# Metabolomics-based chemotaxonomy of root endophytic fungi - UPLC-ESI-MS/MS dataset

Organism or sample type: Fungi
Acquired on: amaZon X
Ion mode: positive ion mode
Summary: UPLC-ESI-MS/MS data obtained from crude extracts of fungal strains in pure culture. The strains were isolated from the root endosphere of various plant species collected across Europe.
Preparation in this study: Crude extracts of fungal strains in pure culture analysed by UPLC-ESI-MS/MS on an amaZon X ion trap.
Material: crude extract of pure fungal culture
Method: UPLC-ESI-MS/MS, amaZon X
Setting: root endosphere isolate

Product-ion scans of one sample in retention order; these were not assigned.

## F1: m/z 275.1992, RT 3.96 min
> 25 %: m/z 182.069, 200.108, 243.035
5–25 %: m/z 103.081, 109.112, 140.962, 147.121, 154.078, 156.982, 164.104, 164.963, 175.011, 197.153, 207.092, 208.129, 216.064, 225.108, 227.082, 228.046, 256.006, 257.161, 257.918

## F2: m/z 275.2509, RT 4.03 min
> 25 %: m/z 144.050, 216.088, 256.065
5–25 %: m/z 164.840, 165.116, 171.116, 182.113, 187.115, 198.138, 200.026, 201.108, 208.112, 215.021, 217.181, 225.047, 225.959, 243.055, 252.865, 255.158, 256.252, 256.930, 257.963

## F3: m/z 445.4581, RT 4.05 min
> 25 %: m/z 177.110, 215.105, 221.041, 251.084, 310.092, 312.039, 336.168, 339.028, 377.023, 383.985, 385.003, 401.027, 407.962, 409.068, 411.211, 426.254, 427.198, 428.239, 429.093
5–25 %: m/z 194.934, 357.102, 413.080

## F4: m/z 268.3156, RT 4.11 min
> 25 %: m/z 119.106, 137.152, 155.148, 160.991, 177.147, 233.086, 250.043
5–25 %: m/z 110.960, 113.140, 164.115, 205.053, 206.116, 215.019, 220.084, 232.022, 239.835, 243.772, 249.178, 253.241
≤ 5 %: m/z 245.020

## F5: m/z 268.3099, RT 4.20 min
> 25 %: m/z 119.072, 137.153, 233.070, 248.072, 249.158, 250.109, 251.013
5–25 %: m/z 109.134, 112.102, 136.071, 138.122, 142.053, 155.127, 191.054, 209.030, 210.084, 214.991, 216.119, 225.048, 230.117, 231.082, 241.215

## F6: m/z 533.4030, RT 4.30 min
> 25 %: m/z 171.034, 177.069, 215.095, 221.033, 239.028, 283.158, 295.098, 327.202, 383.090, 415.138, 427.170, 445.203, 489.196, 515.099
5–25 %: m/z 187.085, 233.093, 251.116, 264.977, 339.165, 357.106, 371.164, 384.195

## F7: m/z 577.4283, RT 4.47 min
> 25 %: m/z 177.069, 220.903, 259.046, 295.047, 327.120, 339.166, 427.265, 489.171, 533.170
5–25 %: m/z 189.058, 195.136, 215.051, 283.081, 285.100, 365.245, 383.144, 445.087, 445.765, 542.089, 557.933, 558.939, 559.920

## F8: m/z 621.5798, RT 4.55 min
> 25 %: m/z 188.978, 195.022, 215.132, 221.067, 239.014, 283.124, 295.182, 296.053, 309.148, 327.071, 421.999, 427.135, 489.092, 489.325, 490.139, 533.185, 574.007, 574.916, 577.092, 577.322, 603.258, 619.991

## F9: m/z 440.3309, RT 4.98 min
> 25 %: m/z 268.052, 422.215, 430.225, 432.180, 432.690
5–25 %: m/z 261.070, 269.084, 290.147, 308.260, 309.233, 369.202, 398.219, 410.211, 420.932, 421.164, 421.652, 423.147, 424.200, 424.390, 430.722
≤ 5 %: m/z 363.165, 406.330

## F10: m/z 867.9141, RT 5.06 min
> 25 %: m/z 722.429, 850.469, 851.447
5–25 %: m/z 414.331, 723.376, 866.403
≤ 5 %: m/z 704.366, 720.423

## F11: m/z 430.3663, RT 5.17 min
> 25 %: m/z 411.023, 412.062, 413.085
5–25 %: m/z 257.074, 260.016, 260.908, 317.165, 335.094, 368.144, 371.096, 386.259, 387.248, 394.194, 395.056, 407.422, 409.182, 410.093, 411.249, 412.298, 412.706, 414.019, 421.161

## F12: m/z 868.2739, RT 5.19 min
> 25 %: m/z 850.460, 851.416, 866.443
5–25 %: m/z 720.360, 721.396, 722.419, 723.422, 852.416

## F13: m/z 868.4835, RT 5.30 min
> 25 %: m/z 414.318, 720.402, 722.408, 723.405, 866.439
5–25 %: m/z 412.274, 413.322, 415.332, 721.381, 724.357, 848.443, 850.457, 851.461, 863.422
≤ 5 %: m/z 394.331, 397.309, 696.027, 862.393

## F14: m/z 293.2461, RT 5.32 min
> 25 %: m/z 273.124, 275.155
5–25 %: m/z 105.101, 121.080, 131.091, 133.055, 145.078, 147.083, 159.130, 171.092, 173.166, 185.080, 229.108, 239.173, 249.153, 257.160, 272.001, 274.067
≤ 5 %: m/z 134.980, 143.076, 149.154, 197.089

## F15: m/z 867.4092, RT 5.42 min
> 25 %: m/z 412.292, 720.410, 721.393, 722.383, 723.384
5–25 %: m/z 413.301, 414.321, 574.322, 850.421
≤ 5 %: m/z 415.328, 577.334

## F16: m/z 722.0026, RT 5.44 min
> 25 %: m/z 412.283, 414.315, 574.269, 575.220, 576.321, 577.349, 720.341
5–25 %: m/z 394.227, 396.221, 413.299, 415.314, 574.456, 704.062, 704.397, 711.119
≤ 5 %: m/z 397.369

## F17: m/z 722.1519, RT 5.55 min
> 25 %: m/z 414.302, 576.296, 577.293, 720.374
5–25 %: m/z 412.252, 415.293, 574.340, 575.251, 578.273
≤ 5 %: m/z 396.371, 398.279, 704.360

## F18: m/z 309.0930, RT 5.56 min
> 25 %: m/z 273.142, 289.122, 291.168
5–25 %: m/z 235.102, 255.142, 271.120, 272.154, 274.098, 290.105, 292.172
≤ 5 %: m/z 221.058, 267.145

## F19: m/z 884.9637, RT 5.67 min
> 25 %: m/z 704.413, 866.442, 867.483
5–25 %: m/z 368.303, 382.299, 396.285, 397.330, 414.357, 705.342, 720.355, 722.413, 738.415, 739.387, 852.458, 853.446, 864.414, 868.465
≤ 5 %: m/z 723.438

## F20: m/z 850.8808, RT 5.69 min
> 25 %: m/z 704.382, 705.342, 706.389
5–25 %: m/z 396.298, 397.306, 398.296

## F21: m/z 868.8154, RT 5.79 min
> 25 %: m/z 850.484, 851.419, 866.443
5–25 %: m/z 380.330, 414.329, 720.379, 722.386, 723.400, 852.427
≤ 5 %: m/z 706.356

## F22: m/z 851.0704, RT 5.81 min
> 25 %: m/z 704.426, 705.370, 706.386
5–25 %: m/z 364.290, 378.300, 379.297, 380.270, 396.284, 397.298, 398.402, 707.385
≤ 5 %: m/z 558.306

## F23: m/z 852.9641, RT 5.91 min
> 25 %: m/z 398.341, 706.409, 707.390
5–25 %: m/z 708.411
≤ 5 %: m/z 399.302, 560.321

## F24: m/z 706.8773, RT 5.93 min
> 25 %: m/z 398.310, 560.340, 561.329
5–25 %: m/z 380.277, 399.314, 562.272

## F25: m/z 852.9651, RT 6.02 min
> 25 %: m/z 706.440, 707.394
5–25 %: m/z 398.346, 399.331, 708.391

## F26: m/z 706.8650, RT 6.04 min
> 25 %: m/z 398.301, 560.324, 561.322
5–25 %: m/z 380.311, 399.348, 562.329

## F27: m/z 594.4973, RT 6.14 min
> 25 %: m/z 426.220, 462.251
5–25 %: m/z 427.212, 444.192, 463.187, 464.262
≤ 5 %: m/z 576.260

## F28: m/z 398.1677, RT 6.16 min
> 25 %: m/z 293.233, 295.050, 311.109, 321.046, 352.039, 378.104, 379.117, 380.056, 381.086
5–25 %: m/z 182.135, 228.035, 269.985, 309.053, 337.159, 339.139, 351.114, 354.104, 361.065, 363.079, 366.049, 370.135, 380.330

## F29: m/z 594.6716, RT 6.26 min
> 25 %: m/z 446.245, 462.231, 464.252
5–25 %: m/z 268.122, 293.155, 426.236, 444.236, 463.245, 577.197, 578.244
≤ 5 %: m/z 576.236

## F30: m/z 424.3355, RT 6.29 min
> 25 %: m/z 275.175, 293.180, 406.231, 407.215
5–25 %: m/z 149.108, 151.121, 155.079, 159.104, 161.124, 163.083, 177.121, 195.151, 247.228, 257.209, 276.201, 294.174, 364.149, 386.262, 387.224, 403.175, 404.219, 405.193

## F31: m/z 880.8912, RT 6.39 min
> 25 %: m/z 734.454, 735.368
5–25 %: m/z 736.428, 834.393

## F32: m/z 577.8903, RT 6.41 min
> 25 %: m/z 426.232, 444.227, 445.225
5–25 %: m/z 427.223, 446.198, 558.183
≤ 5 %: m/z 428.229

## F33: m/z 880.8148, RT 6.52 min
> 25 %: m/z 734.416, 735.408
5–25 %: m/z 380.307, 588.318, 706.413, 736.436, 834.515, 852.536, 860.194, 861.494, 862.148, 863.240
≤ 5 %: m/z 842.223, 861.002, 878.379

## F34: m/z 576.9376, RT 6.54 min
> 25 %: m/z 426.204, 444.228
5–25 %: m/z 427.179, 428.152, 445.257, 446.251, 557.233, 558.206, 559.221, 560.252
≤ 5 %: m/z 561.243

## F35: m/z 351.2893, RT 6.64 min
> 25 %: m/z 331.143, 333.157
5–25 %: m/z 223.047, 245.093, 332.111, 334.129

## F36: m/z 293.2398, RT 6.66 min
> 25 %: m/z 273.149, 275.190
5–25 %: m/z 159.101, 257.163, 274.129, 276.170
≤ 5 %: m/z 133.084, 139.065, 145.074, 157.135, 231.063, 239.156

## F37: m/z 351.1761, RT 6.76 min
> 25 %: m/z 331.142, 333.133
5–25 %: m/z 332.144, 334.163

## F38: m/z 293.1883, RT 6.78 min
> 25 %: m/z 273.152, 275.151
5–25 %: m/z 131.081, 145.125, 149.060, 151.097, 157.109, 159.112, 165.089, 177.106, 183.116, 229.115, 237.122, 239.142, 255.027, 257.138, 274.158, 276.131
≤ 5 %: m/z 133.034, 163.105

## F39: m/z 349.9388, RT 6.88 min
> 25 %: m/z 331.170
5–25 %: m/z 173.065, 223.069, 295.192, 330.186, 332.101, 333.216

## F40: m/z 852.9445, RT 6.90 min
> 25 %: m/z 706.410, 707.377
5–25 %: m/z 398.293, 560.364, 708.393
≤ 5 %: m/z 399.339

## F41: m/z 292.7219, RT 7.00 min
> 25 %: m/z 273.121, 275.167
5–25 %: m/z 131.064, 149.081, 151.182, 161.102, 177.073, 201.074, 219.091, 255.154, 257.167, 274.129
≤ 5 %: m/z 217.076, 239.147

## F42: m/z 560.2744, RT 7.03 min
> 25 %: m/z 295.172, 398.294, 399.336, 428.262, 540.327, 541.183, 542.197, 543.251
5–25 %: m/z 293.209, 380.382, 426.113, 427.199, 433.210, 490.269, 523.251, 524.211, 525.276, 526.227, 527.228, 540.843, 541.370, 544.260

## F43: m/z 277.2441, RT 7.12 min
> 25 %: m/z 135.155, 149.091, 241.159, 259.112
5–25 %: m/z 105.138, 107.098, 121.108, 131.108, 133.096, 145.081, 147.127, 159.125, 163.083, 171.101, 177.093, 185.113, 195.109, 221.078, 239.132, 242.121, 257.119, 260.169

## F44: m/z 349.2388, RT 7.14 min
> 25 %: m/z 329.037, 330.085, 331.094
5–25 %: m/z 172.991, 192.866, 223.079, 224.050, 237.961, 258.016, 276.034, 278.118, 286.009, 288.065, 290.020, 293.170, 299.985, 302.094, 304.045, 305.042, 328.055, 329.230, 331.995

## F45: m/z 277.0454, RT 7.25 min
> 25 %: m/z 121.157, 135.153, 149.128, 159.127, 239.165, 241.126, 257.165, 259.152
5–25 %: m/z 105.143, 131.103, 133.122, 145.106, 147.134, 157.115, 161.171, 163.105, 173.117, 175.054, 177.109, 193.090, 195.096, 201.111

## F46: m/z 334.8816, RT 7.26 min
> 25 %: m/z 315.236, 317.172
5–25 %: m/z 316.210, 318.153

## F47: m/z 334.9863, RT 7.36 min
> 25 %: m/z 317.141
5–25 %: m/z 315.167, 318.168

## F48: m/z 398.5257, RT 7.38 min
> 25 %: m/z 379.217, 380.237, 381.075
5–25 %: m/z 128.032, 146.977, 159.023, 161.153, 170.928, 207.085, 223.178, 241.072, 253.053, 271.178, 285.053, 293.086, 294.104, 299.182, 313.240, 362.014, 365.166, 379.754, 389.203

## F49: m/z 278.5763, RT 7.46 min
> 25 %: m/z 135.126, 165.112, 243.164, 261.154
5–25 %: m/z 105.126, 119.131, 121.126, 123.149, 133.122, 137.136, 145.087, 147.125, 149.132, 151.095, 161.028, 163.132, 173.154, 179.066, 187.053, 195.116, 209.119, 223.128

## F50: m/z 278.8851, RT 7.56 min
> 25 %: m/z 121.116, 135.140, 149.108, 241.172, 259.180
5–25 %: m/z 123.164, 131.120, 133.141, 136.127, 145.118, 147.106, 159.157, 161.123, 163.131, 181.149, 185.122, 195.171, 221.123, 235.192, 243.184, 260.123, 261.151

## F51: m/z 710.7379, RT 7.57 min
> 25 %: m/z 674.258, 675.245, 692.302, 693.254
5–25 %: m/z 333.137, 348.040, 399.095, 534.133, 616.268, 656.182, 657.235, 676.263, 691.184, 691.434, 692.728
≤ 5 %: m/z 346.145, 349.994, 535.147, 566.115, 604.121, 656.372, 694.219

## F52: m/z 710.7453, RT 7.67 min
> 25 %: m/z 382.074, 383.096, 674.232, 691.388, 692.275, 693.250, 708.438
5–25 %: m/z 348.112, 349.135, 365.122, 381.224, 385.018, 574.035, 595.266, 656.236, 673.101, 675.273, 676.290, 678.366, 690.257, 690.952, 694.238

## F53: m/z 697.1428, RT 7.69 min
> 25 %: m/z 349.114, 351.079, 367.096, 369.104, 383.087, 385.108, 677.291, 678.270, 679.244, 680.214
5–25 %: m/z 348.118, 350.090, 352.078, 365.154, 368.125, 382.100, 384.156, 386.182, 659.272, 660.245, 661.340, 662.233

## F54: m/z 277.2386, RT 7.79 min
> 25 %: m/z 107.119, 121.092, 135.125, 147.091, 149.109, 159.129, 163.100, 241.134, 257.148, 259.161
5–25 %: m/z 119.077, 131.072, 133.082, 145.053, 157.050, 161.143, 171.120, 173.099, 177.140, 185.163, 231.209, 239.140

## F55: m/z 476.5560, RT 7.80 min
> 25 %: m/z 458.302, 459.302
5–25 %: m/z 164.079, 457.187, 460.329
≤ 5 %: m/z 440.186

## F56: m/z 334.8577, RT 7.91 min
> 25 %: m/z 315.143, 317.151
5–25 %: m/z 316.148, 318.061

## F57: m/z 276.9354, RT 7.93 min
> 25 %: m/z 107.121, 119.094, 121.130, 133.099, 135.101, 145.063, 147.058, 149.152, 159.112, 161.113, 163.077, 235.141, 239.148, 241.154, 257.128, 259.186
5–25 %: m/z 131.113, 175.079, 183.022, 185.082, 195.103, 217.116

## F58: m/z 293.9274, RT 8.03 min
> 25 %: m/z 151.109, 177.085, 275.156
5–25 %: m/z 131.139, 135.162, 159.171, 161.133, 247.129, 257.150, 276.151
≤ 5 %: m/z 133.105, 141.129, 149.080, 171.076, 178.129, 239.175

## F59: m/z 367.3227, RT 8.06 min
> 25 %: m/z 308.053, 347.096, 348.091, 349.098
5–25 %: m/z 170.958, 184.965, 195.055, 237.117, 242.956, 269.020, 269.984, 279.099, 294.012, 295.010, 297.123, 309.009, 310.078, 320.088, 322.068, 323.075, 335.115, 350.118

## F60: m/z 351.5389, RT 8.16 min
> 25 %: m/z 195.061, 242.945, 258.022, 266.022, 273.334, 288.053, 331.999, 332.216, 333.061, 333.214, 334.107
5–25 %: m/z 168.928, 187.839, 225.022, 246.146, 258.959, 280.181, 290.178, 319.116, 330.198, 335.171, 342.363
